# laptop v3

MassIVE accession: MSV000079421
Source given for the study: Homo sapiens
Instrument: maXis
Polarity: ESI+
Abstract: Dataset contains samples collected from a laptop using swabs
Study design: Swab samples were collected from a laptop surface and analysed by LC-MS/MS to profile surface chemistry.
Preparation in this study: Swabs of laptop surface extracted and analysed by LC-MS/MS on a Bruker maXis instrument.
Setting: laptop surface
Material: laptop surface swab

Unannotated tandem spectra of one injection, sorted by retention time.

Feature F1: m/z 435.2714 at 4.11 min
157.1107 = 4
163.0375 = 6
187.1073 = 4
208.1084 = 4
218.0548 = 4
230.1238 = 4
251.1303 = 4
274.1787 = 4
291.2479 = 4
335.1856 = 4
336.1934 = 9
369.7463 = 4
375.2284 = 5
377.2300 = 7
417.2470 = 11
418.2477 = 6
419.2369 = 7
419.2725 = 6
420.2809 = 5
433.2092 = 10
433.2523 = 15
435.2706 = 100

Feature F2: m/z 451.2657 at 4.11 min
119.0831 = 8
139.8849 = 7
174.0774 = 7
235.0912 = 9
251.1258 = 9
252.1320 = 9
291.1503 = 10
305.1758 = 8
309.1715 = 8
317.1729 = 9
335.1835 = 40
335.2357 = 8
336.1895 = 10
337.1952 = 11
377.1823 = 12
377.2253 = 12
393.2254 = 14
432.2340 = 9
433.2578 = 13
434.2589 = 8
449.2570 = 16
451.2668 = 100

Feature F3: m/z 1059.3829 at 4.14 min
131.0827 = 25
167.0676 = 38
175.1100 = 23
191.0707 = 27
193.0832 = 24
205.0450 = 57
205.1074 = 32
207.0629 = 43
208.0683 = 28
209.0774 = 34
232.0644 = 26
265.1408 = 30
281.1732 = 22
285.1063 = 22
319.1039 = 22
393.1061 = 25
417.1223 = 22
445.1389 = 30
453.1522 = 25
649.2214 = 38
649.2625 = 23
1059.3756 = 100

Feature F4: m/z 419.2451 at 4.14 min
117.0715 = 39
123.0429 = 40
142.0735 = 35
148.0500 = 47
167.0696 = 100
181.0446 = 55
199.1134 = 32
205.1302 = 32
214.1129 = 51
216.7648 = 35
227.1233 = 31
231.1225 = 44
245.1402 = 32
247.1224 = 38
248.1456 = 32
279.1551 = 39
291.1155 = 35
335.1865 = 51
401.2097 = 33
403.2463 = 62
417.2461 = 39
417.2581 = 31

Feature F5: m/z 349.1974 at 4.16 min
92.0522 = 16
93.0674 = 12
105.0692 = 13
121.1009 = 14
128.0674 = 14
142.0782 = 17
147.0846 = 23
151.0368 = 12
151.0539 = 13
160.9900 = 18
169.1015 = 13
179.0445 = 13
191.0462 = 14
191.0664 = 14
194.1294 = 13
205.0647 = 14
253.7333 = 13
269.0833 = 13
282.3247 = 13
293.2024 = 13
347.1787 = 33
349.1978 = 100

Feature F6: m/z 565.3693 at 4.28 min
126.1012 = 6
151.0784 = 8
167.0738 = 6
191.1022 = 7
195.0994 = 6
249.1326 = 6
261.1125 = 7
279.1562 = 6
281.0751 = 6
305.1826 = 6
309.1646 = 8
325.1132 = 10
329.1308 = 8
363.2303 = 6
365.2082 = 7
449.2709 = 6
477.3055 = 6
562.3482 = 8
563.2852 = 11
563.2929 = 9
563.3542 = 50
565.3675 = 100

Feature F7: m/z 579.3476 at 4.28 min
167.1030 = 13
184.1490 = 12
191.1082 = 11
251.1581 = 11
267.1507 = 12
293.1640 = 14
325.1625 = 13
337.1945 = 13
377.2385 = 18
379.2149 = 16
381.2301 = 11
421.2530 = 11
437.2514 = 18
463.2619 = 16
465.2718 = 15
519.2975 = 13
521.2935 = 23
561.3338 = 12
561.3405 = 18
563.3561 = 17
577.3359 = 68
579.3533 = 100

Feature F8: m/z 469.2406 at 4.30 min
119.0896 = 17
145.0293 = 18
153.1359 = 16
154.1242 = 18
165.0795 = 24
169.0561 = 18
192.1160 = 17
209.0389 = 18
209.9080 = 17
271.1417 = 17
293.2225 = 17
307.2286 = 17
309.1680 = 21
313.2229 = 17
351.1703 = 23
353.1891 = 17
363.2105 = 17
366.2295 = 18
409.2431 = 23
450.2534 = 27
467.2877 = 34
469.2379 = 100

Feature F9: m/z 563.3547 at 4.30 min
95.0486 = 6
125.0583 = 8
167.0690 = 8
179.0685 = 7
191.0939 = 8
192.0737 = 6
209.1181 = 8
234.0618 = 9
265.1409 = 7
277.1786 = 8
283.1238 = 7
297.1687 = 7
335.0942 = 8
337.1599 = 8
349.2021 = 11
449.2870 = 6
503.3051 = 8
505.3090 = 11
545.3417 = 12
547.3578 = 16
561.3367 = 23
563.3530 = 100

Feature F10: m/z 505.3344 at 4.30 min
105.0885 = 11
135.1153 = 14
146.0399 = 11
161.0582 = 16
178.9062 = 10
184.0960 = 13
195.1131 = 16
223.0909 = 12
227.1353 = 17
261.1118 = 26
265.1370 = 16
267.1572 = 34
279.1278 = 16
283.0435 = 17
287.1193 = 10
331.2164 = 16
347.1605 = 12
361.2021 = 11
389.1932 = 12
445.2599 = 12
503.2947 = 25
505.3329 = 100

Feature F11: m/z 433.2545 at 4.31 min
95.0841 = 15
107.0869 = 26
117.0672 = 19
127.1079 = 14
136.0871 = 14
146.0663 = 13
150.8976 = 13
158.1067 = 14
165.0520 = 21
165.1287 = 14
179.1030 = 15
185.1066 = 14
208.0855 = 17
215.0556 = 13
242.1247 = 14
257.1505 = 15
261.1168 = 15
277.2030 = 14
287.2035 = 14
347.2517 = 14
361.2453 = 15
433.2563 = 100

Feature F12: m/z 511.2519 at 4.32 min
93.0738 = 19
115.0557 = 10
136.0871 = 10
155.0637 = 11
157.1007 = 11
175.1126 = 10
189.0872 = 11
193.1280 = 17
197.1397 = 10
209.1194 = 15
227.1293 = 11
247.1412 = 12
275.0850 = 10
282.1310 = 10
323.1590 = 12
339.1133 = 11
360.1060 = 13
435.2221 = 16
508.2527 = 14
509.2323 = 19
509.3008 = 29
511.2484 = 100

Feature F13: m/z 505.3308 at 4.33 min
93.0719 = 12
107.0874 = 8
120.0877 = 10
161.0954 = 13
162.0033 = 9
164.0445 = 8
191.1049 = 9
197.1052 = 8
249.1258 = 9
251.1269 = 8
252.1553 = 9
261.1099 = 8
265.1344 = 16
267.1550 = 16
312.1049 = 9
345.1192 = 9
369.1408 = 8
391.8260 = 8
459.2393 = 9
467.2681 = 12
503.2931 = 15
505.3295 = 100

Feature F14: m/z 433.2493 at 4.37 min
97.1016 = 6
107.0836 = 12
107.1053 = 5
109.0999 = 6
125.0953 = 21
135.0784 = 5
153.0906 = 7
171.1010 = 51
172.1069 = 6
189.1110 = 6
191.1032 = 6
209.0791 = 7
227.1272 = 100
228.1334 = 15
245.1367 = 45
246.1387 = 11
397.2226 = 11
397.2728 = 5
415.2360 = 11
416.2381 = 5
431.2358 = 6
431.2682 = 5

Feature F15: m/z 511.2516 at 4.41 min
105.0690 = 10
119.0866 = 10
121.0637 = 13
131.0873 = 13
145.0684 = 14
148.0829 = 9
171.1099 = 9
173.0950 = 10
209.1185 = 10
223.1447 = 9
251.1208 = 9
262.1513 = 9
267.1186 = 13
268.1248 = 12
269.1645 = 9
285.1215 = 13
305.1605 = 14
337.1426 = 9
508.2852 = 14
509.2637 = 10
509.3142 = 11
511.2507 = 100

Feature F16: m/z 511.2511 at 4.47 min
113.0638 = 5
119.0850 = 10
123.0915 = 6
131.0910 = 9
139.0724 = 5
153.0908 = 9
157.1306 = 6
174.7970 = 6
181.0884 = 5
184.0770 = 10
199.1035 = 5
205.1189 = 6
242.1124 = 6
267.1173 = 12
323.1488 = 6
325.6717 = 5
349.2094 = 8
356.1413 = 6
422.2410 = 5
435.2718 = 9
509.3191 = 15
511.2507 = 100

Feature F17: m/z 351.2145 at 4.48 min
62.0684 = 12
94.0181 = 12
95.0544 = 12
105.0742 = 18
129.0725 = 15
131.0840 = 11
142.0545 = 12
149.0930 = 16
153.0251 = 11
173.1420 = 12
189.1253 = 12
192.1453 = 14
212.0613 = 11
221.0807 = 11
233.0589 = 12
235.0453 = 12
240.0364 = 18
249.0923 = 11
258.1518 = 11
261.2247 = 12
349.1854 = 44
351.2136 = 100

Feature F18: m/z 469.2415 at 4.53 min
45.9053 = 22
111.0444 = 23
117.0328 = 23
131.0841 = 21
142.0751 = 20
155.0909 = 20
157.1032 = 22
159.0816 = 46
161.0916 = 23
167.0892 = 20
169.0858 = 25
199.1062 = 23
221.1842 = 20
251.1585 = 22
282.1376 = 23
362.1691 = 27
379.2777 = 20
384.1401 = 20
447.4444 = 20
466.2498 = 23
467.2240 = 49
469.2372 = 100

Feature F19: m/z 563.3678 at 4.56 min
119.0798 = 5
178.0561 = 5
291.1498 = 5
295.1858 = 6
305.1392 = 5
321.2086 = 6
333.2000 = 6
337.1938 = 5
363.2132 = 8
365.2297 = 7
423.2810 = 5
447.2779 = 6
448.2812 = 5
449.2881 = 12
461.2693 = 5
463.2788 = 5
489.2807 = 5
544.3262 = 5
545.3417 = 5
549.3713 = 5
561.3386 = 42
563.3625 = 100

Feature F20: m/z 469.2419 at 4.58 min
50.0249 = 8
94.0471 = 7
122.0788 = 7
142.0736 = 8
142.1044 = 7
149.0957 = 11
149.1344 = 7
159.0182 = 9
169.1087 = 10
171.1026 = 14
181.0563 = 8
192.0738 = 7
215.0732 = 7
243.2213 = 7
247.1162 = 7
281.1373 = 9
402.4615 = 10
431.7612 = 7
466.2702 = 9
467.2615 = 15
467.2954 = 12
469.2420 = 100

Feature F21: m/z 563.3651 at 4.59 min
149.0955 = 7
249.1412 = 6
251.1261 = 7
267.1574 = 7
277.1765 = 5
316.2037 = 5
319.1938 = 6
337.1912 = 6
363.2095 = 12
405.2186 = 7
447.2704 = 10
449.2835 = 8
465.2837 = 6
503.2498 = 6
505.3098 = 6
507.3265 = 9
531.3271 = 6
543.2944 = 6
545.3315 = 6
547.3585 = 13
561.3405 = 48
563.3590 = 100

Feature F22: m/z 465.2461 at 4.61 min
95.0835 = 12
119.0549 = 12
163.1061 = 12
167.0429 = 13
183.1008 = 12
209.1165 = 12
211.1514 = 12
217.1485 = 13
223.0685 = 13
231.1475 = 19
249.1123 = 24
249.1552 = 13
261.1618 = 13
265.1501 = 23
307.1400 = 12
331.2393 = 12
338.1326 = 12
403.2116 = 12
419.3286 = 12
462.2141 = 12
463.2668 = 29
465.2469 = 100

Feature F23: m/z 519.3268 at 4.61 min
91.0527 = 8
137.0620 = 8
191.1035 = 9
208.1457 = 7
211.0677 = 6
233.1089 = 8
277.1665 = 9
319.1984 = 7
335.1845 = 7
336.1915 = 8
363.2056 = 10
377.2211 = 9
417.2593 = 11
419.2024 = 6
431.2757 = 6
457.2588 = 6
473.3005 = 7
499.2784 = 9
501.2954 = 6
517.2829 = 16
517.3137 = 27
519.3228 = 100

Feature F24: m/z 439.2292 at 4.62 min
101.0591 = 14
107.0835 = 20
110.0395 = 21
133.1042 = 20
135.0826 = 14
145.1054 = 13
147.1175 = 21
153.0890 = 14
156.1574 = 13
159.1182 = 13
187.0826 = 14
206.1308 = 17
211.0946 = 23
216.1181 = 13
228.0349 = 15
251.1381 = 17
261.1422 = 13
323.0928 = 13
379.2340 = 13
436.2704 = 27
437.2431 = 29
439.2332 = 100

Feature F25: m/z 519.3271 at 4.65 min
182.1199 = 8
238.1216 = 7
263.1221 = 8
291.1917 = 7
317.1749 = 10
335.1790 = 8
337.1971 = 7
419.2481 = 9
431.2755 = 8
432.2819 = 7
433.2496 = 7
461.2895 = 7
473.2769 = 8
487.3411 = 7
499.2802 = 7
501.3160 = 11
502.2337 = 8
502.3179 = 10
503.3307 = 10
504.3317 = 9
517.3173 = 23
519.3232 = 100

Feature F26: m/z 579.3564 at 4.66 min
161.0964 = 18
193.1155 = 27
203.0706 = 17
245.1320 = 16
267.1538 = 20
277.1785 = 19
279.1507 = 19
319.1838 = 19
363.2100 = 41
379.2049 = 31
405.2286 = 17
421.2569 = 17
437.2504 = 34
461.2405 = 23
463.2655 = 29
464.2762 = 23
520.2994 = 25
523.2133 = 15
562.3434 = 20
563.3645 = 18
577.3369 = 61
579.3482 = 100

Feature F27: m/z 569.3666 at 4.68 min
79.9768 = 20
107.0863 = 28
119.0874 = 27
125.0094 = 17
134.1111 = 18
143.1040 = 32
153.1222 = 18
186.0697 = 22
209.1115 = 25
251.1258 = 29
263.1663 = 36
283.1506 = 35
335.1858 = 21
335.2167 = 23
413.2231 = 25
416.2520 = 22
527.3242 = 19
554.3040 = 19
566.3748 = 58
567.3081 = 36
567.3629 = 48
569.3657 = 100

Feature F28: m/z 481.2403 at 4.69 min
103.0579 = 16
109.1020 = 24
123.0796 = 17
130.0480 = 16
137.0933 = 16
145.0988 = 27
151.1114 = 19
153.0620 = 18
177.0882 = 16
178.0958 = 15
183.1155 = 17
207.1714 = 16
237.1127 = 24
245.0480 = 16
295.1531 = 18
323.1783 = 18
462.3015 = 15
478.3102 = 21
478.8929 = 16
479.2634 = 37
479.3031 = 22
481.2374 = 100

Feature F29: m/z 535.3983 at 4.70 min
124.9972 = 24
139.0747 = 26
153.0914 = 26
184.0746 = 44
185.0742 = 22
191.1053 = 41
193.1225 = 28
194.1294 = 22
249.1655 = 28
251.1248 = 25
277.1435 = 24
333.1970 = 22
335.1772 = 38
335.2376 = 21
349.2055 = 21
393.2234 = 28
419.2456 = 24
459.2417 = 23
489.3143 = 22
533.3129 = 100
533.3802 = 43
535.3956 = 85

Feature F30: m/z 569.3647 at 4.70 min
94.0748 = 17
131.0891 = 19
133.1023 = 29
149.0944 = 17
153.0915 = 20
171.1033 = 19
173.2101 = 20
183.0900 = 17
215.0817 = 18
244.0902 = 17
265.1487 = 28
277.1689 = 21
331.1576 = 17
361.1518 = 26
365.1891 = 22
374.2332 = 18
395.2035 = 31
395.2308 = 21
413.2079 = 19
566.3758 = 100
567.3621 = 42
569.3656 = 27

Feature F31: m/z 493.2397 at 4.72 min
141.0938 = 6
145.1037 = 5
173.1370 = 4
184.0867 = 4
221.1059 = 4
249.1139 = 8
261.8773 = 4
265.1305 = 4
269.1598 = 4
277.1850 = 8
304.3582 = 4
305.1320 = 4
305.1784 = 6
316.1962 = 4
319.1803 = 4
333.2360 = 4
445.2888 = 4
473.2481 = 4
475.2635 = 5
491.2500 = 5
491.2947 = 16
493.2400 = 100

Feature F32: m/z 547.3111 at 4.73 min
111.0820 = 97
171.1006 = 75
199.0957 = 39
227.1279 = 79
231.1237 = 58
245.1364 = 52
269.1575 = 36
291.1831 = 42
307.1871 = 46
341.1803 = 57
341.2124 = 52
349.1161 = 51
359.2061 = 51
365.1355 = 35
401.2210 = 36
415.2379 = 41
447.2683 = 37
461.3505 = 39
503.3366 = 39
529.3366 = 41
530.3234 = 41
545.3414 = 100

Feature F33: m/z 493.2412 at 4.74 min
51.0624 = 5
115.8675 = 6
122.0217 = 6
125.0982 = 5
137.0606 = 7
139.1106 = 6
168.1110 = 5
172.1187 = 5
175.1390 = 5
179.0842 = 5
180.1182 = 6
190.1284 = 6
209.1479 = 8
245.1502 = 8
251.1567 = 5
265.1438 = 5
285.1446 = 7
408.2819 = 6
419.2792 = 5
437.3439 = 8
491.2958 = 15
493.2410 = 100

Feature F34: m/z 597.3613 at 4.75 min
159.1195 = 8
161.0942 = 13
209.0699 = 8
245.1381 = 9
265.1332 = 9
288.1340 = 8
336.1862 = 9
353.2332 = 21
379.2107 = 17
381.2453 = 11
407.2476 = 8
409.2555 = 21
410.2486 = 8
411.2576 = 9
445.2734 = 8
451.2821 = 10
579.3523 = 13
594.3145 = 13
594.3765 = 8
595.2640 = 9
595.3566 = 20
597.3603 = 100

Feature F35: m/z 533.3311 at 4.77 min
125.0011 = 39
151.1027 = 53
157.0840 = 34
159.0882 = 42
184.0744 = 100
185.1377 = 44
205.0823 = 58
245.1444 = 51
249.1437 = 35
317.1776 = 32
333.1700 = 55
335.1764 = 34
336.1687 = 34
355.2146 = 43
387.2429 = 35
391.2270 = 34
436.2345 = 34
489.3167 = 37
517.3152 = 77
531.3048 = 73
531.3556 = 35
531.3694 = 37

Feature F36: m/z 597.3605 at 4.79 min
149.1112 = 5
163.0814 = 4
193.0934 = 4
213.1108 = 4
227.1293 = 4
249.1544 = 4
269.1413 = 7
291.1832 = 4
293.1769 = 4
309.1624 = 4
331.1811 = 4
335.2125 = 8
351.2147 = 5
371.2195 = 5
393.2213 = 4
409.2595 = 6
439.2296 = 4
479.2430 = 4
576.3163 = 4
583.3257 = 4
595.3408 = 17
597.3594 = 100

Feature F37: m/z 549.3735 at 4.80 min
143.0920 = 7
163.1032 = 7
184.0975 = 11
195.1039 = 9
249.1076 = 11
279.1567 = 7
291.1967 = 7
293.1306 = 8
349.1551 = 7
349.1952 = 9
351.3973 = 7
365.2214 = 9
407.1938 = 7
413.6997 = 6
433.2813 = 12
447.3063 = 7
491.3485 = 10
497.2985 = 7
516.1055 = 6
534.2941 = 8
547.3594 = 74
549.3748 = 100

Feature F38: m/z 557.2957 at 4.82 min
125.0983 = 80
133.1020 = 80
135.1186 = 100
149.0947 = 64
160.1157 = 79
169.0224 = 59
169.1077 = 58
172.1074 = 62
177.0836 = 60
219.0966 = 58
221.1073 = 81
245.1360 = 70
261.1218 = 63
277.1355 = 59
279.1585 = 81
292.1749 = 58
305.1463 = 59
323.1502 = 59
397.2247 = 64
463.2704 = 61
555.3077 = 65
557.3036 = 91

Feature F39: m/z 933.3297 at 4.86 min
105.0661 = 28
159.0475 = 14
181.0798 = 13
183.0874 = 20
207.1334 = 18
212.0975 = 14
243.1314 = 23
269.0849 = 14
273.1526 = 15
342.3912 = 14
395.0957 = 20
401.2259 = 16
407.2345 = 13
463.1287 = 16
465.2531 = 14
495.2615 = 16
508.2672 = 14
541.3244 = 16
605.2847 = 18
607.3051 = 15
739.2687 = 17
933.3251 = 100

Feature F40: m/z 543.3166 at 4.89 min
125.0943 = 48
151.1139 = 39
157.1008 = 47
164.1193 = 37
171.1015 = 46
171.1194 = 38
180.1025 = 39
193.1207 = 48
211.1363 = 52
217.1527 = 87
293.2090 = 43
319.1845 = 61
363.1957 = 47
371.2474 = 44
401.2260 = 56
419.2394 = 37
431.2327 = 42
433.2516 = 49
527.3109 = 51
527.3677 = 39
541.3171 = 37
543.3227 = 100

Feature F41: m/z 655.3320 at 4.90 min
125.0939 = 16
153.0918 = 20
157.1018 = 23
173.1017 = 20
174.1387 = 18
211.0942 = 21
227.1203 = 20
227.1316 = 19
321.1201 = 17
335.1853 = 26
349.2097 = 20
406.2162 = 18
407.2092 = 21
409.2226 = 22
439.2279 = 17
465.2373 = 17
466.2434 = 19
467.2144 = 20
609.3234 = 24
652.3527 = 18
653.3649 = 48
655.3317 = 100

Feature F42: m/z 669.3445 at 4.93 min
125.0992 = 21
167.1018 = 19
184.0740 = 15
211.0957 = 46
363.1464 = 15
409.2329 = 16
419.2376 = 15
423.1937 = 16
423.2195 = 15
431.2038 = 23
433.2128 = 23
437.2123 = 21
455.2156 = 16
479.2269 = 22
481.2358 = 22
492.2792 = 17
493.2208 = 18
581.3051 = 15
608.3589 = 15
638.1468 = 15
667.3297 = 62
669.3436 = 100

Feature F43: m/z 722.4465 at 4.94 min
120.0822 = 17
165.0814 = 19
171.1006 = 22
184.0739 = 48
189.1352 = 21
227.1294 = 17
278.0480 = 20
290.2095 = 100
291.2130 = 26
308.2254 = 21
367.2110 = 21
391.1967 = 18
405.2232 = 22
407.2050 = 18
435.1892 = 21
477.2345 = 23
552.3401 = 18
719.4078 = 25
719.4269 = 20
720.4124 = 17
720.4508 = 31
722.4507 = 55

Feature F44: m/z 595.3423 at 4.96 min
105.0713 = 19
149.0591 = 21
163.1113 = 15
165.1256 = 22
167.0643 = 14
193.1218 = 17
201.1236 = 13
227.0605 = 13
233.0834 = 13
249.1189 = 16
249.1399 = 14
261.1124 = 18
286.1499 = 12
333.1603 = 12
351.2121 = 17
353.2229 = 13
369.2254 = 13
407.2216 = 17
409.2529 = 14
592.3239 = 14
593.3273 = 34
595.3422 = 100

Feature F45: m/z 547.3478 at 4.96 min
107.0874 = 8
191.0986 = 7
193.0533 = 10
193.1211 = 7
249.1399 = 7
279.1599 = 8
307.1798 = 8
333.1716 = 7
333.2081 = 7
337.2011 = 7
347.2281 = 8
387.2332 = 7
403.2306 = 8
433.3015 = 11
447.2603 = 9
449.2841 = 8
492.3219 = 8
530.3475 = 6
531.3705 = 7
545.3403 = 38
545.4221 = 10
547.3553 = 100

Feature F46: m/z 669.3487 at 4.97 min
105.0685 = 18
149.0931 = 18
161.0954 = 24
163.1163 = 23
185.0973 = 29
235.1523 = 26
251.1253 = 43
268.1704 = 18
270.1212 = 18
279.1631 = 25
387.2515 = 18
409.2272 = 34
423.1855 = 21
426.2276 = 20
437.2071 = 20
455.2290 = 18
482.2454 = 30
606.3401 = 19
607.3422 = 23
666.3579 = 20
667.3327 = 100
669.3406 = 66

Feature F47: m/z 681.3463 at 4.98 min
145.1031 = 15
159.1159 = 11
171.1006 = 11
175.1573 = 12
184.0756 = 23
211.0944 = 11
212.0957 = 11
217.0665 = 13
227.1255 = 14
267.1188 = 25
303.1110 = 14
335.2217 = 13
431.2852 = 12
437.2186 = 17
493.2381 = 32
494.2375 = 25
495.2461 = 13
678.3837 = 13
679.3257 = 34
679.3909 = 35
679.4568 = 33
681.3482 = 100

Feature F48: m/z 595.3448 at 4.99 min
119.0874 = 9
163.0731 = 7
193.0836 = 6
210.1299 = 7
211.0938 = 17
305.1345 = 6
309.1725 = 6
351.2116 = 13
352.2160 = 6
377.1987 = 8
407.2374 = 8
408.2864 = 8
409.2150 = 14
421.2528 = 9
439.2263 = 8
453.2484 = 7
495.2373 = 6
495.2728 = 7
578.3474 = 6
592.3063 = 7
593.3298 = 22
595.3475 = 100

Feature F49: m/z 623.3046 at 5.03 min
107.0900 = 21
125.0954 = 16
159.0784 = 17
167.1010 = 22
177.0535 = 20
205.0648 = 16
209.0751 = 19
213.1645 = 17
225.0992 = 17
277.1468 = 20
351.2226 = 18
365.1725 = 18
419.2664 = 19
423.1963 = 31
435.1991 = 35
438.2474 = 16
465.2977 = 17
466.2501 = 19
511.2391 = 18
620.3947 = 25
621.3776 = 41
623.3004 = 100

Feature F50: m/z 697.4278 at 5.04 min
119.0839 = 26
151.0735 = 19
159.1126 = 25
185.1352 = 23
207.1353 = 24
227.1268 = 27
273.1854 = 20
277.2311 = 19
321.1431 = 25
337.2011 = 22
379.1971 = 20
491.3199 = 22
495.3235 = 20
509.3223 = 48
510.3330 = 20
579.3447 = 22
652.4715 = 19
679.4160 = 21
695.3723 = 40
695.4251 = 26
695.4638 = 26
697.4272 = 100

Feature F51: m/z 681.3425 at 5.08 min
105.0696 = 20
121.1000 = 17
123.0385 = 12
125.0959 = 14
153.0903 = 12
171.1105 = 16
184.0696 = 13
209.1136 = 14
211.0932 = 17
227.1328 = 24
249.1565 = 17
261.1131 = 15
267.1256 = 21
268.1221 = 21
290.2138 = 12
365.1610 = 12
437.2146 = 26
493.2351 = 27
679.3449 = 23
679.3865 = 17
679.4569 = 33
681.3456 = 100

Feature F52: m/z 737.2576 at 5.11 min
107.0864 = 32
125.1013 = 26
153.0925 = 26
169.0407 = 19
184.0748 = 25
191.1098 = 19
193.0876 = 21
227.1256 = 23
318.1796 = 23
403.2554 = 23
413.2927 = 25
419.2380 = 24
493.2468 = 21
537.2651 = 23
565.3550 = 24
721.3972 = 27
723.4172 = 20
733.3835 = 22
735.4470 = 30
735.4962 = 24
735.5543 = 20
737.2482 = 100

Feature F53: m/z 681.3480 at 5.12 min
127.1123 = 9
145.0227 = 8
147.0773 = 9
173.0990 = 9
184.0740 = 9
211.0948 = 11
249.1103 = 10
267.1237 = 20
268.1290 = 8
309.2063 = 9
335.2246 = 9
351.2166 = 8
363.2180 = 13
366.1357 = 8
379.1939 = 9
409.2411 = 8
437.2122 = 18
491.2405 = 10
493.2372 = 23
679.3668 = 15
679.3835 = 11
681.3435 = 100

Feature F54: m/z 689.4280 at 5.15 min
121.1030 = 36
133.0998 = 33
159.0808 = 31
172.1049 = 32
251.1254 = 34
257.1436 = 34
279.1165 = 31
285.1617 = 34
305.1355 = 38
327.1483 = 29
331.1863 = 30
333.2074 = 31
345.1673 = 35
417.3075 = 39
445.2768 = 32
473.2681 = 41
482.3239 = 29
529.3169 = 32
547.3646 = 35
687.3925 = 29
687.4390 = 100
689.4258 = 49

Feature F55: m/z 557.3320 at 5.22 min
129.0690 = 75
143.0826 = 46
149.1004 = 55
165.0521 = 46
171.0991 = 71
193.1218 = 59
245.1475 = 79
249.1449 = 65
267.2237 = 53
279.1621 = 52
279.1870 = 75
359.2147 = 57
363.2222 = 47
375.2188 = 52
379.2546 = 49
387.1601 = 50
443.2555 = 60
503.2876 = 54
555.2857 = 80
555.3198 = 84
555.3682 = 63
557.3243 = 100

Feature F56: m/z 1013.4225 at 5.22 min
136.1196 = 23
147.0534 = 23
173.1021 = 28
192.1068 = 29
221.1134 = 21
227.1238 = 29
266.1521 = 21
317.1913 = 25
353.2026 = 22
354.1502 = 21
451.2468 = 28
489.2088 = 25
497.2716 = 32
559.3359 = 36
833.3238 = 26
834.3594 = 24
893.3729 = 40
894.3818 = 50
953.3986 = 59
955.3992 = 22
1011.5618 = 28
1013.4169 = 100

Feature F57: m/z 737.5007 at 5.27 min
109.1022 = 15
171.1024 = 37
211.0965 = 13
227.1253 = 17
245.1367 = 12
351.2197 = 19
377.2272 = 13
393.2321 = 15
397.2120 = 13
409.2209 = 21
425.2462 = 14
433.1998 = 12
470.2296 = 12
547.3585 = 12
563.2954 = 14
595.3439 = 14
721.5048 = 11
733.4692 = 12
734.4379 = 12
734.5032 = 19
735.4367 = 16
737.4904 = 100

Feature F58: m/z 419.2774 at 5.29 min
89.8978 = 10
116.9984 = 9
119.0864 = 19
138.0543 = 10
139.0537 = 10
147.0823 = 10
151.1151 = 10
165.0904 = 9
185.1433 = 9
232.1857 = 9
249.1333 = 9
251.1409 = 10
265.1378 = 9
299.6935 = 9
306.2139 = 9
359.2388 = 10
376.2403 = 9
400.2299 = 11
401.2671 = 11
401.3023 = 10
402.2860 = 11
419.2753 = 100

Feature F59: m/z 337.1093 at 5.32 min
93.0738 = 34
95.0912 = 26
105.0328 = 100
106.0343 = 79
106.9680 = 30
111.0431 = 27
118.9182 = 27
138.0425 = 36
147.9820 = 49
149.0833 = 28
151.0759 = 27
160.9955 = 28
164.9806 = 28
179.0016 = 55
183.0227 = 27
187.0120 = 27
207.0656 = 26
223.1492 = 29
249.0453 = 26
267.0545 = 32
279.2323 = 26
287.0787 = 27

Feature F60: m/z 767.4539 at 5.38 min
97.1049 = 8
125.0927 = 11
163.1089 = 7
171.1015 = 7
207.1079 = 8
211.0945 = 8
227.1284 = 6
249.1104 = 6
335.2103 = 7
336.2220 = 7
351.2161 = 6
353.2266 = 17
381.1904 = 9
411.2390 = 7
437.2155 = 15
521.2930 = 6
579.3556 = 19
580.3565 = 7
749.4360 = 8
764.4528 = 7
765.4425 = 17
767.4564 = 100
